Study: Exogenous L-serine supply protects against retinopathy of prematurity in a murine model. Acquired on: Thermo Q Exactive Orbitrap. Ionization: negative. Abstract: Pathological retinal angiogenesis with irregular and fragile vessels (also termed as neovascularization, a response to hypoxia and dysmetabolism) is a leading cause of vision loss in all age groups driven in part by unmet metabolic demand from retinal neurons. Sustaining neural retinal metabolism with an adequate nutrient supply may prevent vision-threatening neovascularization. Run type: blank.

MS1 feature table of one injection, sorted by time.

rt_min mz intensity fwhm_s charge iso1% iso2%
12.49 196.949 1.5e4 25 - - -
12.49 266.967 7.4e3 10 - - -
12.52 278.949 3.9e4 29 - - -
12.52 198.917 3.7e4 36 - - -
12.52 412.881 3.4e4 29 - - -
12.52 98.973 2.6e4 27 - - -
12.52 232.901 2.5e4 36 - - -
12.52 390.900 2.4e4 15 - - -
12.52 534.804 2.2e4 26 - - -
12.52 118.917 2.0e4 30 - - -
12.52 214.880 1.9e4 7 - - -
12.52 454.812 1.9e4 27 - - -
12.52 275.871 1.4e4 27 - - -
12.52 297.868 1.1e4 29 - - -
12.52 534.778 9.1e3 26 - - -
12.52 554.778 7.8e3 15 - - -
12.52 452.801 6.3e3 12 - - -
12.54 572.789 1.2e4 19 - - -
12.54 266.957 1.1e4 15 - - -
12.54 470.811 7.4e3 27 - - -
12.54 176.977 7.1e3 23 - - -
12.54 326.933 7.0e3 11 - - -
12.56 454.838 3.1e4 30 - - -
12.56 150.066 3.0e4 62 - - -
12.56 330.878 2.0e4 30 - - -
12.56 482.101 2.0e4 12 - - -
12.56 117.019 1.7e4 7 - - -
12.56 202.072 1.6e4 56 - - -
12.56 443.015 1.5e4 10 - - -
12.56 118.950 1.4e4 41 - - -
12.56 152.926 1.1e4 38 - - -
12.56 93.008 1.1e4 11 - - -
12.56 183.066 1.1e4 12 - - -
12.56 96.008 1.0e4 42 - - -
12.56 164.045 7.5e3 26 - - -
12.56 643.290 7.2e3 8 - - -
12.56 94.029 6.7e3 10 - - -
12.56 88.466 6.7e3 39 - - -
12.56 110.043 6.7e3 26 - - -
12.56 84.019 6.5e3 22 - - -
12.59 354.838 1.6e4 18 - - -
12.59 138.066 1.3e4 27 - - -
12.59 610.799 9.8e3 18 - - -
12.59 97.039 9.3e3 18 - - -
12.59 316.883 8.9e3 27 - - -
12.59 615.258 8.3e3 7 - - -
12.61 401.059 4.2e4 12 1 17 -
12.61 80.964 2.9e4 37 - - -
12.61 163.072 2.8e4 26 - - -
12.61 111.055 9.0e3 10 - - -
12.61 255.902 8.3e3 19 - - -
12.61 510.858 8.3e3 23 - - -
12.61 409.135 7.7e3 46 - - -
12.61 632.781 7.6e3 23 - - -
12.61 106.020 7.6e3 14 - - -
12.61 198.892 7.3e3 22 - - -
12.61 450.837 7.2e3 30 - - -
12.61 514.779 7.1e3 27 - - -
12.61 272.923 6.6e3 33 - - -
12.63 191.018 3.9e4 44 - - -
12.63 362.050 3.4e4 14 - - -
12.63 352.849 1.5e4 26 - - -
12.63 434.863 1.5e4 30 - - -
12.65 194.899 1.2e4 11 - - -
12.68 96.942 3.4e4 11 - - -
12.68 211.073 9.1e3 59 - - -
12.68 221.806 7.5e3 69 - - -
12.70 104.034 1.6e4 12 - - -
12.70 192.910 1.0e4 19 - - -
12.72 209.029 3.7e4 23 - - -
12.72 272.882 1.3e4 20 - - -
12.72 158.071 7.0e3 69 - - -
12.74 120.055 4.2e4 43 - - -
12.74 130.040 3.8e4 60 - - -
12.74 134.035 3.1e4 55 - - -
12.74 330.901 3.0e4 12 - - -
12.74 108.019 2.0e4 33 - - -
12.74 294.879 1.7e4 15 - - -
12.74 214.072 1.5e4 30 - - -
12.74 116.024 1.5e4 30 - - -
12.74 158.046 1.3e4 43 - - -
12.74 106.059 1.3e4 34 - - -
12.74 119.024 1.1e4 67 - - -
12.74 212.093 1.1e4 18 - - -
12.74 146.035 1.1e4 19 - - -
12.74 348.911 1.0e4 9 - - -
12.74 229.083 8.6e3 38 - - -
12.74 292.868 8.3e3 15 - - -
12.74 179.018 7.9e3 12 - - -
12.74 203.093 7.8e3 34 - - -
12.74 151.061 7.8e3 30 - - -
12.74 390.867 7.4e3 11 - - -
12.74 99.019 7.1e3 30 - - -
12.74 372.857 7.1e3 9 - - -
12.74 155.035 6.9e3 23 - - -
12.77 74.024 4.2e4 11 - - -
12.77 133.051 4.1e4 43 - - -
12.77 195.905 2.6e4 26 - - -
12.77 228.920 1.9e4 15 - - -
12.77 107.024 1.7e4 51 - - -
12.77 196.928 1.5e4 11 - - -
12.77 160.050 1.4e4 23 - - -
12.77 499.148 1.2e4 9 - - -
12.77 156.055 1.1e4 13 - - -
12.77 228.088 1.1e4 37 - - -
12.77 166.061 8.8e3 48 - - -
12.77 513.164 7.8e3 14 - - -
12.77 337.034 7.3e3 12 - - -
12.77 188.093 6.6e3 43 - - -
12.77 223.073 6.5e3 5 - - -
12.79 348.902 3.1e4 8 - - -
12.79 175.061 2.5e4 35 - - -
12.79 184.984 1.3e4 7 - - -
12.79 356.998 1.3e4 7 - - -
12.79 185.082 1.1e4 30 - - -
12.79 330.891 9.9e3 12 - - -
12.79 196.062 9.6e3 36 - - -
12.79 243.099 8.6e3 29 - - -
12.79 164.082 7.2e3 11 - - -
12.81 270.924 4.4e4 7 - - -
12.81 272.913 4.2e4 23 - - -
12.81 314.870 3.1e4 22 - - -
12.81 332.880 2.9e4 22 - - -
12.81 350.891 1.2e4 20 - - -
12.81 292.913 1.1e4 7 - - -
12.81 313.003 6.9e3 16 - - -
12.83 334.869 2.6e4 15 - - -
12.83 356.989 2.4e4 10 - - -
12.83 314.895 1.8e4 7 - - -
12.83 256.899 1.4e4 12 - - -
12.83 255.902 1.3e4 15 - - -
12.83 232.892 1.2e4 5 - - -
12.83 117.019 1.1e4 8 - - -
12.83 174.977 1.1e4 22 - - -
12.83 394.836 1.1e4 12 - - -
12.83 161.082 1.1e4 24 - - -
12.83 174.066 9.2e3 44 - - -
12.83 147.055 6.6e3 22 - - -
12.83 423.151 6.4e3 19 - - -
12.86 122.035 4.4e4 29 - - -
12.86 157.051 4.2e4 44 - - -
12.86 171.066 4.2e4 55 - - -
12.86 159.066 3.7e4 43 - - -
12.86 90.009 3.7e4 22 - - -
12.86 147.066 2.8e4 47 - - -
12.86 172.061 2.3e4 33 - - -
12.86 189.077 2.3e4 43 - - -
12.86 89.013 1.5e4 18 - - -
12.86 161.045 1.4e4 30 - - -
12.86 106.060 1.3e4 24 - - -
12.86 158.035 8.3e3 8 - - -
12.86 278.939 7.6e3 18 - - -
12.86 78.366 7.5e3 15 - - -
12.86 88.430 6.3e3 47 - - -
12.88 118.040 4.4e4 55 - - -
12.88 97.011 2.6e4 8 - - -
12.88 214.047 2.2e4 11 - - -
12.88 146.071 1.7e4 55 - - -
12.88 173.082 1.4e4 37 - - -
12.88 188.056 1.4e4 31 - - -
12.88 184.061 1.3e4 26 - - -
12.88 133.039 1.3e4 16 - - -
12.88 108.055 1.1e4 22 - - -
12.88 78.365 1.1e4 43 - - -
12.88 174.077 1.0e4 19 - - -
12.88 255.099 1.0e4 15 - - -
12.88 143.035 9.9e3 28 - - -
12.88 96.696 9.0e3 16 - - -
12.88 199.072 8.8e3 19 - - -
12.88 78.366 8.7e3 27 - - -
12.88 69.900 7.6e3 41 - - -
12.88 187.072 7.5e3 21 - - -
12.88 474.801 6.7e3 10 - - -
12.91 215.836 3.6e4 293 - - -
12.91 179.881 2.5e4 15 - - -
12.91 445.052 2.1e4 12 - - -
12.91 292.894 2.0e4 11 - - -
12.91 374.852 1.7e4 14 - - -
12.91 84.461 1.5e4 26 - - -
12.91 276.841 1.3e4 12 - - -
12.91 185.891 1.2e4 15 - - -
12.91 78.365 1.1e4 18 - - -
12.91 197.884 1.1e4 15 - - -
12.91 285.010 1.0e4 18 - - -
12.91 353.868 9.6e3 18 - - -
12.91 178.911 8.5e3 14 - - -
12.91 185.867 8.4e3 28 - - -
12.91 134.009 8.1e3 33 - - -
12.91 237.892 6.6e3 8 - - -
12.93 134.915 2.5e4 16 - - -
12.93 68.013 1.6e4 51 - - -
12.93 98.937 1.5e4 16 - - -
12.93 108.038 1.4e4 30 - - -
12.93 414.835 1.0e4 15 - - -
12.93 135.055 9.4e3 37 - - -
12.93 683.017 9.1e3 10 - - -
12.93 88.466 8.8e3 41 - - -
12.93 238.878 8.3e3 10 - - -
12.93 89.817 8.2e3 11 - - -
12.93 338.854 7.6e3 10 - - -
12.93 146.054 7.5e3 23 - - -
12.93 256.889 7.4e3 11 - - -
12.93 67.182 7.1e3 9 - - -
12.93 78.787 6.7e3 9 - - -
12.93 69.900 6.5e3 14 - - -
12.93 84.456 6.5e3 9 - - -
12.95 294.886 1.6e4 15 - - -
12.95 96.697 1.5e4 15 - - -
12.95 97.221 1.5e4 16 - - -
12.95 152.916 1.4e4 16 - - -
12.95 221.805 1.2e4 14 - - -
12.95 456.807 1.0e4 12 - - -
12.95 200.093 1.0e4 33 - - -
12.95 142.040 1.0e4 24 - - -
12.95 187.890 8.7e3 11 - - -
12.95 169.051 8.7e3 40 - - -
12.95 462.188 8.6e3 25 - - -
12.95 629.090 8.5e3 19 - - -
12.95 88.466 7.9e3 29 - - -
12.95 217.907 7.5e3 8 - - -
12.95 187.865 7.4e3 11 - - -
12.95 279.598 7.4e3 16 - - -
12.95 157.274 7.0e3 22 - - -
12.95 159.030 6.7e3 22 - - -
12.97 204.999 2.5e4 83 - - -
12.97 218.913 1.2e4 14 - - -
12.97 472.781 1.1e4 12 - - -
12.97 118.992 9.8e3 18 - - -
12.97 100.655 9.7e3 23 - - -
12.97 276.875 9.6e3 11 - - -
12.97 198.926 9.0e3 12 - - -
12.97 134.007 9.0e3 19 - - -
12.97 826.463 8.9e3 10 - - -
12.97 157.273 8.8e3 61 - - -
12.97 353.863 8.5e3 29 - - -
12.97 78.334 7.0e3 52 - - -
12.97 247.030 7.0e3 16 - - -
12.97 905.889 6.9e3 22 - - -
12.97 188.020 6.7e3 73 - - -
12.97 87.298 6.6e3 25 - - -
13.00 352.832 2.1e4 14 - - -
13.00 201.077 1.3e4 39 - - -
13.00 84.462 1.2e4 17 - - -
13.00 98.972 1.2e4 15 - - -
13.00 134.009 9.6e3 15 - - -
13.00 187.169 7.1e3 48 - - -
13.00 69.352 6.5e3 7 - - -
13.02 218.904 3.2e4 15 - - -
13.02 330.841 2.8e4 12 - - -
13.02 330.850 1.4e4 14 - - -
13.02 237.882 9.4e3 10 - - -
13.02 260.838 8.3e3 11 - - -
13.02 100.656 8.1e3 17 - - -
13.02 207.829 7.6e3 37 - - -
13.02 199.169 7.4e3 70 - - -
13.02 276.885 7.3e3 18 - - -
13.02 462.197 6.6e3 15 - - -
13.04 78.364 1.1e4 19 - - -
13.04 67.334 7.4e3 26 - - -
13.04 115.548 7.3e3 55 - - -
13.04 74.989 6.9e3 9 - - -
13.04 237.088 6.8e3 51 - - -
13.06 221.807 1.1e4 8 - - -
13.06 232.892 1.0e4 15 - - -
13.06 437.166 7.7e3 34 - - -
13.08 149.045 2.1e4 47 - - -
13.08 213.088 1.6e4 66 - - -
13.08 187.061 1.6e4 43 - - -
13.08 106.020 1.6e4 17 - - -
13.08 173.046 1.2e4 44 - - -
13.08 210.077 1.0e4 11 - - -
13.08 162.077 8.3e3 45 - - -
13.08 164.082 8.0e3 25 - - -
13.08 160.061 7.9e3 63 - - -
13.08 155.035 7.8e3 26 - - -
13.08 230.104 7.5e3 59 - - -
13.08 84.019 7.4e3 13 - - -
13.08 127.050 7.1e3 15 - - -
13.11 259.960 2.3e4 9 - - -
13.11 356.989 2.2e4 7 - - -
13.11 252.941 1.5e4 6 - - -
13.11 253.913 1.2e4 33 - - -
13.13 356.040 3.9e4 9 1 14 -
13.13 348.902 3.8e4 26 1 17 -
13.13 274.871 2.2e4 39 - - -
13.13 330.891 1.6e4 24 - - -
13.13 78.972 1.0e4 21 - - -
13.13 203.092 8.9e3 14 - - -
13.13 426.879 6.9e3 22 - - -
13.13 199.072 6.5e3 53 - - -
13.13 271.924 6.5e3 24 - - -
13.16 131.081 3.2e4 10 - - -
13.16 154.974 2.4e4 11 - - -
13.16 174.087 2.2e4 11 - - -
13.16 186.964 1.4e4 11 - - -
13.16 409.145 1.1e4 21 - - -
13.16 161.992 9.3e3 25 - - -
13.16 313.003 7.8e3 26 - - -
13.16 437.176 7.5e3 20 - - -
13.16 336.999 7.1e3 11 - - -
13.18 259.970 4.4e4 18 - - -
13.18 129.018 2.9e4 13 - - -
13.18 94.996 2.6e4 32 - - -
13.18 281.030 2.3e4 13 - - -
13.18 353.003 1.6e4 10 - - -
13.18 303.012 1.6e4 13 - - -
13.18 140.040 1.2e4 14 - - -
13.18 219.977 1.1e4 13 - - -
13.18 287.952 9.5e3 11 - - -
13.18 232.951 9.3e3 11 - - -
13.18 285.039 7.5e3 7 - - -
13.21 288.949 3.6e4 14 - - -
13.21 386.033 2.7e4 11 - - -
13.21 254.990 1.8e4 10 - - -
13.21 139.980 1.3e4 13 - - -
13.21 400.989 1.2e4 10 - - -
13.21 247.056 1.0e4 8 - - -
13.21 377.921 1.0e4 13 - - -
13.21 275.944 8.8e3 20 - - -
13.21 195.991 8.5e3 10 - - -
13.21 171.909 7.7e3 7 - - -
13.21 229.045 7.1e3 11 - - -
13.23 102.055 3.0e4 13 - - -
13.23 209.029 2.7e4 44 - - -
13.23 140.982 2.1e4 8 - - -
13.23 279.944 1.4e4 15 - - -
13.23 357.947 1.4e4 14 - - -
13.23 296.868 1.2e4 28 - - -
13.23 262.952 1.1e4 18 - - -
13.23 387.117 1.1e4 10 - - -
13.23 340.997 9.0e3 9 - - -
13.23 312.971 7.4e3 34 - - -
13.25 156.935 2.0e4 49 - - -
13.25 336.015 1.5e4 12 - - -
13.25 334.879 1.1e4 18 - - -
13.25 350.898 7.2e3 21 - - -
13.25 319.936 7.0e3 24 - - -
13.25 379.928 6.8e3 25 - - -
13.27 295.965 4.3e4 24 - - -
13.27 399.903 1.2e4 18 - - -
13.27 357.921 1.2e4 15 - - -
13.27 374.846 1.1e4 21 - - -
13.27 423.160 9.2e3 25 - - -
13.27 158.924 8.1e3 20 - - -
13.30 184.984 1.4e4 26 - - -
13.30 314.904 8.9e3 36 - - -
13.30 275.088 7.4e3 26 - - -
13.30 255.912 6.9e3 33 - - -
13.30 84.461 6.9e3 8 - - -
13.30 280.103 6.5e3 7 - - -
13.34 76.981 6.4e3 39 - - -
13.36 198.982 2.0e4 53 - - -
13.36 262.056 9.9e3 12 - - -
13.39 216.927 3.4e4 38 - - -
13.39 94.962 2.8e4 15 - - -
13.39 236.909 2.5e4 48 - - -
13.39 176.942 2.3e4 48 - - -
13.39 261.072 2.3e4 11 - - -
13.39 189.039 1.5e4 12 - - -
13.39 118.950 9.2e3 65 - - -
13.39 183.010 8.2e3 15 - - -
13.39 238.900 6.9e3 25 - - -
13.41 276.894 2.3e4 30 - - -
13.41 429.087 1.4e4 12 - - -
13.41 149.008 1.3e4 60 - - -
13.41 275.016 6.5e3 19 - - -
13.43 80.964 2.8e4 41 - - -
13.43 78.971 1.1e4 15 - - -
13.46 299.148 9.4e3 77 - - -
13.46 96.986 9.2e3 51 - - -
13.46 356.861 8.5e3 35 - - -
13.48 175.945 3.6e4 47 - - -
13.48 332.898 9.8e3 41 - - -
13.48 338.886 7.3e3 33 - - -
13.48 514.166 7.2e3 48 - - -
13.48 336.886 7.0e3 29 - - -
13.48 224.877 6.8e3 43 - - -
13.48 341.205 6.5e3 87 - - -
13.50 253.923 3.2e4 44 1 21 -
13.50 246.949 1.6e4 54 - - -
13.50 119.039 1.1e4 22 - - -
13.52 235.912 3.8e4 48 1 22 -
13.52 294.879 3.1e4 44 - - -
13.52 147.028 1.5e4 29 - - -
13.52 152.926 8.7e3 91 - - -
13.52 289.114 7.2e3 10 - - -
13.55 348.911 2.4e4 40 - - -
13.55 313.890 2.2e4 44 1 22 -
13.55 78.945 1.0e4 14 - - -
13.55 136.961 9.5e3 12 - - -
13.55 232.901 9.1e3 36 - - -
13.55 174.904 8.2e3 30 - - -
13.55 95.975 8.1e3 52 - - -
13.55 345.129 6.6e3 90 - - -
13.57 499.149 3.3e4 92 1 24 -
13.57 205.034 3.1e4 19 - - -
13.57 157.013 1.6e4 11 - - -
13.57 408.878 1.5e4 29 - - -
13.57 270.934 8.2e3 46 - - -
13.57 309.152 7.0e3 65 - - -
